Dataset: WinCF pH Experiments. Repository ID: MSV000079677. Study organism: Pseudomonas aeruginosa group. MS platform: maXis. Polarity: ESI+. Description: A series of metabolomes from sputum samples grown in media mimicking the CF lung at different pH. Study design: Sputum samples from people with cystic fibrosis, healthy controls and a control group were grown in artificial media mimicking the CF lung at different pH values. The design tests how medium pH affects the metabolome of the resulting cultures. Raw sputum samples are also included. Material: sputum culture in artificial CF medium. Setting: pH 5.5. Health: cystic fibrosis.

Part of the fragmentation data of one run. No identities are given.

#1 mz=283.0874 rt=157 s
81.0904(7) 84.0836(9) 119.0358(10) 120.0790(8) 126.0770(7) 129.1037(14) 133.1072(9) 136.0607(100) 137.0630(22) 139.0922(7)
153.0588(10) 179.1204(7) 192.9757(8) 208.9502(10) 216.0815(8) 238.0551(8) 246.1740(9) 252.9884(7)

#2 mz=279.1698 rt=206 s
89.1035(17) 103.0525(13) 103.0773(19) 118.9816(11) 120.0823(100) 121.0395(16) 129.0993(12) 131.0467(12) 139.0501(15) 151.0269(16)
153.0245(18) 153.9554(14) 158.0819(18) 186.1233(12) 202.1168(12) 206.1611(13) 211.0850(12) 256.1793(14)

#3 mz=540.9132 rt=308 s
130.1606(20) 153.0008(29) 154.0046(18) 202.9515(29) 210.0683(27) 226.0628(18) 299.1053(18) 352.9489(69) 353.9498(36) 354.9472(50)
355.9446(28) 379.0324(100) 381.0292(53) 382.0336(45) 393.1429(18) 459.9414(19) 538.9118(24) 540.9155(66)

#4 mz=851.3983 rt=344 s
109.0607(14) 253.1085(12) 296.8722(13) 305.6840(13) 357.1660(18) 389.0545(15) 436.7331(17) 437.1929(100) 438.1940(45) 439.8751(14)
510.0015(13) 573.1703(13) 585.2449(17) 629.3446(16) 671.0699(13) 699.7692(13) 825.3599(15) 848.4702(14)

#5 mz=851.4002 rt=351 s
116.0744(11) 189.1238(10) 222.8753(10) 273.1844(11) 308.9389(10) 359.0470(10) 390.2869(9) 432.0849(11) 437.1902(100) 438.1916(37)
445.1482(10) 453.1990(11) 457.2110(12) 460.9121(10) 555.1777(11) 571.2783(12) 591.5425(10) 774.8191(12)

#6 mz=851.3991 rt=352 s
155.9200(9) 267.1566(10) 281.1035(10) 322.9227(11) 353.2607(10) 364.7232(12) 416.0924(16) 423.1777(14) 429.2389(10) 437.1931(100)
438.1971(29) 439.2016(24) 451.0307(10) 462.1552(12) 463.8147(12) 465.1860(10) 570.2781(10) 742.0144(10)

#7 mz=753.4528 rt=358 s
153.1155(9) 166.0962(9) 184.0707(9) 274.8891(10) 306.8672(9) 337.2777(9) 338.1060(16) 338.1936(21) 339.1953(10) 435.1896(13)
437.1948(100) 437.2420(10) 437.2738(13) 438.1969(22) 441.2149(10) 455.3260(9) 512.7756(10) 628.8717(9)

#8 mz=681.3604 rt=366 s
97.1155(3) 128.0308(3) 243.8777(3) 289.1349(3) 303.1038(4) 305.1664(3) 314.1947(4) 340.3435(3) 348.8822(3) 365.1286(4)
435.4421(3) 437.1942(100) 438.1969(24) 439.2013(12) 441.7197(3) 491.1939(3) 501.1697(3) 567.4597(3)

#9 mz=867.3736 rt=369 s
133.0638(2) 159.8438(2) 205.1976(2) 313.2761(2) 315.2742(2) 393.2379(2) 437.1927(8) 451.3504(2) 453.1678(100) 454.1704(23)
454.2956(3) 455.1692(12) 456.1724(3) 468.0409(3) 604.5275(2) 616.3775(2) 786.0981(2)

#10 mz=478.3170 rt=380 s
79.0555(14) 91.0561(10) 95.0869(10) 113.0575(9) 138.1234(10) 163.1199(11) 184.0732(10) 191.1108(12) 251.2052(11) 263.2361(11)
264.2660(18) 285.1334(15) 289.0403(11) 337.2737(15) 424.1919(11) 434.2585(10) 463.9083(10) 478.3231(100)

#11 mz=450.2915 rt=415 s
86.0951(11) 93.0720(14) 124.0894(15) 211.0616(12) 211.2003(13) 245.0026(11) 251.1612(13) 266.1822(13) 291.1969(12) 331.2263(12)
338.2160(16) 353.1350(12) 366.2958(15) 392.4060(13) 393.2252(15) 406.2307(16) 407.2336(21) 450.2905(100)

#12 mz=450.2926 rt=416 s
95.0868(9) 106.0508(10) 124.0942(11) 134.0582(9) 149.1078(9) 171.0120(9) 171.0796(8) 192.1369(8) 197.0420(10) 210.1845(10)
223.1331(12) 235.1348(9) 237.1050(9) 267.7475(10) 333.1498(8) 337.2185(11) 406.2278(8) 450.2897(100)

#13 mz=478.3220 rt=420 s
143.0873(4) 184.0733(4) 240.1054(4) 246.8390(4) 285.1350(4) 308.2546(4) 318.1307(4) 339.2871(11) 343.2253(5) 345.1684(4)
365.1331(6) 391.2065(4) 406.2293(4) 406.2614(4) 434.2614(5) 435.2586(7) 449.2869(7) 478.3223(100)

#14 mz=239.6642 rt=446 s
89.0583(20) 111.0774(23) 126.0769(23) 135.0543(20) 151.0878(20) 152.0936(27) 157.0934(20) 166.1292(25) 167.0708(21) 173.0744(23)
181.0864(23) 182.0903(21) 189.0934(39) 190.1089(23) 191.0749(21) 203.1105(34) 204.1183(64) 218.1348(100)

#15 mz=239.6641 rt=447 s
106.0672(34) 123.0561(22) 128.0622(19) 142.0641(19) 143.0711(42) 151.0864(22) 157.0881(19) 165.1046(34) 181.0850(20) 189.1032(22)
196.1173(19) 198.0815(25) 203.1156(23) 203.1437(21) 204.1193(100) 204.1764(29) 218.1338(88) 236.1267(40)

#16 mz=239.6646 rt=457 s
119.0726(12) 129.0558(19) 130.0627(16) 143.0701(20) 151.0876(29) 155.0758(14) 157.0891(16) 165.1039(19) 167.0719(15) 181.0873(15)
189.0977(24) 196.1048(28) 203.1114(24) 204.1185(85) 210.1156(12) 218.1349(100) 224.1342(12) 230.0940(13)

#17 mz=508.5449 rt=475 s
98.9874(11) 107.0852(11) 137.1392(11) 142.1021(14) 184.0705(11) 205.2002(11) 225.1004(12) 242.2538(14) 252.1386(12) 256.2632(17)
264.2691(11) 307.3371(15) 312.7096(12) 369.3292(23) 370.3470(11) 478.4836(19) 480.3333(11) 508.5438(100)

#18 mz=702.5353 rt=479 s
133.0894(17) 138.0544(25) 184.0720(45) 264.2696(17) 308.2782(16) 321.2364(17) 339.2888(43) 351.2680(26) 376.3183(43) 392.3065(20)
561.4792(24) 563.5042(25) 564.5343(100) 565.5364(28) 605.5460(16) 609.3094(16) 659.2922(22) 685.5286(16)

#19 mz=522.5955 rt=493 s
81.0707(8) 134.0744(8) 140.0685(13) 154.0662(8) 173.1582(8) 184.0710(9) 185.1345(8) 221.1956(8) 223.1422(8) 270.3132(10)
283.2834(8) 297.1530(8) 316.2309(8) 361.0494(8) 381.3299(8) 389.0936(9) 425.4001(17) 522.5964(100)

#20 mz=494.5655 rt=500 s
85.1019(6) 92.0584(7) 99.0526(8) 110.0677(8) 125.0967(7) 131.0832(6) 133.0842(8) 136.0495(7) 140.0620(8) 179.1362(6)
205.0947(7) 210.0463(8) 230.1385(7) 252.0501(7) 258.2703(6) 283.1721(9) 362.6565(6) 494.5633(100)

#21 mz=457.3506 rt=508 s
110.0761(7) 120.0834(8) 156.1358(11) 163.1325(7) 168.0808(15) 174.1494(16) 178.1293(9) 189.0252(11) 206.2351(7) 311.2910(8)
325.3085(18) 397.0307(11) 404.3520(7) 409.3357(7) 438.3374(11) 454.4109(12) 454.4990(10) 457.3495(100)

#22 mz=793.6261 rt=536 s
108.0418(6) 184.0733(50) 185.0763(11) 206.1531(18) 220.1656(18) 221.1750(100) 222.1789(20) 248.1593(8) 250.1779(87) 251.1790(14)
266.1717(34) 362.3022(21) 363.3015(8) 405.2937(9) 405.3216(7) 406.2924(25) 407.2880(9) 408.3060(29)

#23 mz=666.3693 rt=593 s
223.0522(14) 264.2694(12) 279.1133(22) 282.2784(6) 326.3470(14) 335.1792(17) 337.2729(8) 433.1521(10) 453.1222(15) 509.1855(38)
510.1872(12) 519.4789(12) 565.2490(30) 566.2508(19) 621.3106(100) 622.3123(44) 623.3211(10) 630.6082(10)

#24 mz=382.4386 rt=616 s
83.0840(19) 93.0682(14) 95.0829(12) 109.1000(12) 119.0505(17) 130.0471(11) 136.1123(14) 145.1009(12) 153.0094(16) 181.0515(12)
185.0776(12) 297.1391(12) 310.2990(15) 338.3840(13) 340.3572(11) 349.3090(21) 367.3807(11) 382.4389(100)

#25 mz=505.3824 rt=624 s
99.0843(46) 106.0734(48) 123.1160(50) 124.0861(67) 155.1067(51) 191.1849(52) 227.1995(95) 228.2698(49) 256.2655(88) 257.2659(99)
270.3151(53) 284.2949(88) 371.3311(46) 376.3660(47) 445.3326(48) 447.3813(100) 503.3614(69) 503.4091(58)

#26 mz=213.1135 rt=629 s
94.0643(15) 105.0584(17) 106.0612(14) 107.0585(15) 117.0511(15) 131.0831(14) 132.0201(16) 165.0705(16) 166.0680(15) 168.0632(14)
179.0594(15) 179.0792(19) 196.0726(20) 196.1032(15) 197.0888(18) 198.0888(26) 210.1013(14) 213.1115(100)

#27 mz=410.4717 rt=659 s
48.0179(14) 86.0986(22) 119.0875(15) 121.0083(12) 124.0874(15) 135.1166(14) 161.1251(13) 166.1034(15) 184.0737(16) 185.1072(14)
189.1643(13) 192.1478(13) 214.2441(14) 242.2831(14) 280.0969(12) 368.7342(13) 408.3503(14) 410.4739(100)

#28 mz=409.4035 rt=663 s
89.0575(66) 97.1038(62) 123.1179(79) 132.8208(100) 144.0806(80) 147.1172(69) 149.1276(65) 184.0719(98) 184.2047(64) 218.1643(65)
242.2862(63) 264.2673(62) 279.0940(88) 286.1853(67) 299.2990(71) 327.3457(69) 350.3099(64) 393.2853(82)

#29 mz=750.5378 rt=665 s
184.0727(70) 361.2748(16) 387.2924(31) 605.5563(16) 609.5206(20) 611.5342(39) 612.5409(26) 663.4486(32) 709.3755(100) 710.3815(51)
711.3832(31) 712.3813(19) 747.5709(22) 747.8488(28) 748.5226(24) 748.5786(33) 748.6152(25) 750.5458(19)

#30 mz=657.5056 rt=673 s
99.0960(14) 101.0707(12) 109.0751(13) 115.0956(13) 123.1129(15) 139.1530(14) 143.1655(12) 184.0730(14) 317.3168(18) 321.2331(15)
391.3236(14) 397.2997(13) 457.4865(13) 494.5622(15) 496.4631(14) 619.5721(13) 655.6946(14) 657.5012(100)

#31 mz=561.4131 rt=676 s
107.0870(15) 124.0842(22) 260.2642(18) 280.2680(26) 281.2921(17) 282.2780(100) 286.3055(22) 299.3054(25) 307.3096(22) 308.2955(55)
309.2993(23) 325.3213(35) 501.3878(23) 501.4214(22) 503.4410(50) 558.5100(16) 559.4559(19) 559.5083(26)

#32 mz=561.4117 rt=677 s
97.1046(14) 114.1273(15) 120.0788(14) 251.1671(13) 262.2337(15) 282.2786(100) 283.2823(19) 299.3098(23) 308.2957(44) 309.3236(17)
310.3087(14) 325.3233(18) 501.3946(24) 501.4432(16) 503.4397(49) 504.4430(20) 522.5559(25) 561.4100(66)

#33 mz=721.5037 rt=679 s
79.0535(14) 124.0892(15) 184.0736(100) 185.0844(14) 194.1533(13) 284.2975(15) 361.2727(23) 538.5052(15) 578.5142(16) 580.5281(13)
590.5670(15) 605.5483(15) 607.3886(16) 608.3966(15) 663.4594(20) 685.4303(17) 718.8083(43) 719.8169(25)

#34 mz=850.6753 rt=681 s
97.0999(8) 128.0782(8) 164.0098(7) 184.0735(19) 245.2271(9) 355.0731(8) 404.3646(7) 471.2244(8) 523.7175(9) 575.5006(11)
579.5515(7) 591.5139(7) 686.6339(11) 713.4927(7) 781.5630(9) 848.5980(13) 848.6330(7) 850.6728(100)

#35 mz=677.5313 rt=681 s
109.1023(18) 184.0736(42) 230.1992(18) 292.3018(42) 293.3012(28) 325.2744(21) 555.4318(23) 557.4837(27) 607.3901(23) 615.4564(55)
616.4711(27) 617.5013(22) 674.6167(23) 674.6655(38) 675.4865(100) 675.5959(18) 675.6447(23) 677.5269(73)

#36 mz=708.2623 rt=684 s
184.0720(12) 317.0357(3) 433.1216(4) 495.2697(3) 595.1432(2) 607.3916(5) 608.3906(4) 651.2058(6) 652.2047(3) 663.4517(4)
667.2378(100) 668.2396(37) 669.2321(52) 670.2310(15) 671.2200(3) 685.2388(3) 687.2431(4) 708.2625(11)

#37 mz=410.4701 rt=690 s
81.0689(7) 83.0858(8) 97.1017(9) 173.1347(8) 183.1358(7) 184.0704(7) 186.2274(8) 215.2611(7) 240.2314(7) 242.2815(7)
252.2710(7) 255.1428(8) 270.2711(7) 285.3060(7) 350.2528(19) 351.2518(8) 408.3694(10) 410.4721(100)

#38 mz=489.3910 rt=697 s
81.0672(80) 85.0251(76) 97.0666(84) 111.0902(76) 124.0895(80) 135.1216(79) 146.0941(95) 178.0766(96) 203.1530(75) 237.1178(78)
269.1421(80) 296.2564(76) 441.2693(85) 449.3735(84) 486.4328(100) 487.3545(95) 487.5019(78) 489.3930(98)

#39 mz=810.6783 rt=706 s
86.0969(7) 109.1029(7) 125.0700(7) 125.0856(7) 184.0720(100) 185.0757(10) 205.1431(8) 264.2684(8) 296.1258(7) 337.0215(7)
483.4091(7) 523.5618(11) 615.5790(7) 750.5014(7) 784.5980(7) 806.5987(7) 807.5644(8) 808.5973(8)

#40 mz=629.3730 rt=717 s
124.0895(15) 137.1159(14) 149.1347(14) 197.0256(17) 264.2756(25) 286.2791(14) 313.2777(15) 327.2589(17) 337.2721(14) 341.2719(17)
342.3671(14) 481.4536(15) 531.5385(14) 565.4931(16) 573.4894(16) 575.5003(26) 588.5245(17) 629.3732(100)

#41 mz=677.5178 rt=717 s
168.1184(16) 183.2166(17) 184.0717(38) 225.1863(17) 275.2781(16) 292.2991(31) 293.3022(21) 310.1103(16) 325.2671(16) 557.4956(21)
615.5052(22) 615.5251(16) 617.5206(18) 657.4833(23) 660.6853(20) 675.4818(78) 675.6547(21) 677.5115(100)

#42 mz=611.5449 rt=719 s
102.0766(19) 107.0604(19) 109.0980(34) 118.0855(21) 128.1095(21) 158.1517(21) 191.1327(21) 203.1749(22) 219.1045(21) 264.2629(24)
265.2659(29) 281.9201(20) 282.3107(19) 323.3081(19) 393.3399(22) 461.2275(20) 609.5222(23) 611.5513(100)

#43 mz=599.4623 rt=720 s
86.0986(11) 123.0947(14) 205.2026(12) 207.1291(11) 210.8331(12) 222.1274(10) 245.1795(11) 265.2680(11) 297.2244(10) 311.2202(11)
311.2932(13) 340.3610(11) 359.2456(11) 458.3750(12) 489.4277(12) 578.4828(12) 597.6236(11) 599.4639(100)

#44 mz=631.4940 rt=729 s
110.0970(22) 181.1346(21) 185.1295(21) 205.1120(22) 216.0961(20) 250.2547(37) 252.2642(33) 283.2714(20) 293.2072(23) 294.2068(19)
313.2739(26) 338.3479(19) 458.2485(26) 571.5014(22) 572.5140(22) 583.4716(19) 588.4811(19) 631.4901(100)

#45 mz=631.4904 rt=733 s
95.0850(14) 118.0899(15) 151.0024(13) 247.2418(14) 291.2242(21) 319.2227(24) 424.4948(16) 475.3276(13) 494.5787(13) 504.4324(15)
519.4722(13) 576.4960(15) 586.4429(17) 598.5975(13) 628.5767(17) 629.4867(13) 629.5519(15) 631.4852(100)

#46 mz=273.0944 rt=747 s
102.0925(15) 119.0833(16) 121.0742(13) 131.0581(15) 146.0746(16) 148.0870(81) 148.1223(17) 149.0681(15) 149.0884(14) 161.1024(14)
173.0885(15) 187.1130(14) 189.1106(19) 199.1094(15) 212.0589(14) 230.1404(100) 231.1455(21) 258.2029(15)

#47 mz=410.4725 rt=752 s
81.0690(11) 109.0691(9) 111.0796(13) 124.0852(11) 132.0956(10) 133.1119(9) 134.1505(9) 158.0719(10) 184.0728(11) 189.1102(9)
217.2023(9) 248.0679(9) 249.1335(11) 279.0574(9) 318.2814(9) 352.1202(10) 368.3869(10) 410.4721(100)

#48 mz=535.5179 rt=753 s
137.1347(24) 254.2518(67) 254.2809(54) 263.2460(28) 264.2689(50) 270.2814(28) 270.3135(32) 280.2606(31) 282.2746(27) 282.3152(100)
284.2930(26) 286.3121(62) 308.2962(32) 464.5340(25) 492.5489(26) 494.5327(95) 495.5348(59) 532.5380(29)

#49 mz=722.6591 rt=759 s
120.9649(30) 125.0700(16) 184.0728(100) 201.1685(17) 260.2450(21) 337.2775(26) 364.2593(19) 511.5554(21) 553.3143(16) 595.1343(16)
605.5566(20) 718.8153(17) 719.5168(22) 719.8311(26) 720.5505(17) 720.6146(19) 720.6508(24) 722.6630(55)

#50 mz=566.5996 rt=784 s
151.1103(17) 264.2676(28) 268.3036(21) 282.3156(51) 284.2909(20) 284.3492(15) 285.2953(18) 310.3154(26) 311.2970(67) 506.5344(15)
520.5778(36) 521.5185(16) 550.5218(17) 560.5053(100) 561.5046(67) 562.5127(42) 564.5179(31) 564.6105(50)

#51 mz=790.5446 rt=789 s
124.0882(4) 124.9991(6) 131.0785(5) 164.0115(7) 184.0732(100) 185.0742(20) 264.2645(5) 284.2972(5) 560.4996(7) 605.5499(14)
606.5494(5) 607.5591(5) 627.5341(10) 649.5182(13) 651.5517(7) 731.4963(9) 787.6301(8) 790.5385(17)

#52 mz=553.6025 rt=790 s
88.0762(5) 241.1410(4) 270.2809(11) 271.2832(6) 284.3006(8) 298.3156(5) 310.3096(5) 311.2950(21) 312.2906(8) 313.3036(5)
489.7496(4) 508.4394(6) 508.5444(100) 509.5498(37) 509.6086(6) 510.5520(14) 550.6317(17) 551.6258(11)

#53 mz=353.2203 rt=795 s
108.0130(12) 124.0874(20) 131.0786(11) 148.0879(45) 172.0869(24) 184.0795(15) 187.0925(12) 190.0953(11) 196.0866(13) 212.1174(14)
213.1140(13) 225.8858(13) 230.1394(100) 231.1183(19) 231.1389(29) 237.1179(12) 254.1364(20) 264.2663(21)

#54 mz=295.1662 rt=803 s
94.9705(10) 115.9658(16) 117.9586(21) 119.9584(21) 133.9758(11) 149.0956(11) 151.0975(10) 167.8605(11) 172.0824(11) 173.0783(10)
197.9667(11) 204.9380(12) 208.9500(11) 213.1132(100) 214.1147(14) 215.0889(10) 237.1111(26) 252.8775(10)
